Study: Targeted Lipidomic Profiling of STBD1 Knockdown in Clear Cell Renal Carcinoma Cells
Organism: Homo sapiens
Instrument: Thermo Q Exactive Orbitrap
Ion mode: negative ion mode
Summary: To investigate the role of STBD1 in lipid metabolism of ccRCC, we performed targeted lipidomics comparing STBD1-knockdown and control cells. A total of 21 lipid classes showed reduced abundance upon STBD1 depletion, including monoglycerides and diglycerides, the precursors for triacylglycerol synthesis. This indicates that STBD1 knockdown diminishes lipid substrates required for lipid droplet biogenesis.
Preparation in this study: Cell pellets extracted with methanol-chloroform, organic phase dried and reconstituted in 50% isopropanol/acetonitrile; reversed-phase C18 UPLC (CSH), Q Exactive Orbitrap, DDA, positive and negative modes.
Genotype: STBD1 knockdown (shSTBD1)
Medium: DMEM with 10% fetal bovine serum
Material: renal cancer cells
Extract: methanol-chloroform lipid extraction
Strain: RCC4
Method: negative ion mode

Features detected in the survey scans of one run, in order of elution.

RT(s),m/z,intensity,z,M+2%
1239,526.8672,1.2e5,1,-
1239,322.9048,9.1e4,-,-
1239,856.7754,3.5e4,-,-
1239,788.7887,3.4e4,-,-
1239,804.7721,3.3e4,-,-
1239,795.8373,3.0e4,-,-
1239,652.8139,2.9e4,-,-
1239,584.8261,2.6e4,-,-
1239,872.7596,2.5e4,-,-
1239,720.8011,2.5e4,-,-
1239,940.7453,2.4e4,-,-
1239,992.7496,2.4e4,-,-
1239,693.8563,2.4e4,-,-
1239,396.8484,2.3e4,-,-
1239,464.8354,2.0e4,-,-
1239,448.8506,1.9e4,-,-
1239,928.7745,1.9e4,-,-
1239,688.8413,1.8e4,-,-
1239,380.8636,1.8e4,-,-
1239,696.8340,1.6e4,-,-
1239,520.8504,1.3e4,-,-
1241,458.8793,1.3e5,-,-
1241,390.8920,9.6e4,-,-
1241,238.8917,4.9e4,-,-
1241,1018.7524,3.3e4,-,-
1241,814.7915,3.2e4,-,-
1241,924.7632,3.2e4,-,-
1241,600.8125,3.1e4,-,-
1241,882.7777,3.1e4,-,-
1241,260.8737,2.7e4,-,-
1241,746.8041,2.5e4,-,-
1241,610.8288,2.2e4,-,-
1241,532.8241,2.1e4,-,-
1241,860.7864,2.0e4,-,-
1241,858.7745,2.0e4,-,-
1241,229.1082,1.5e4,-,-
1243,530.8672,2.4e4,-,-
1243,598.8551,2.1e4,-,-
1243,996.7636,2.1e4,-,-
1243,656.8281,1.9e4,-,-
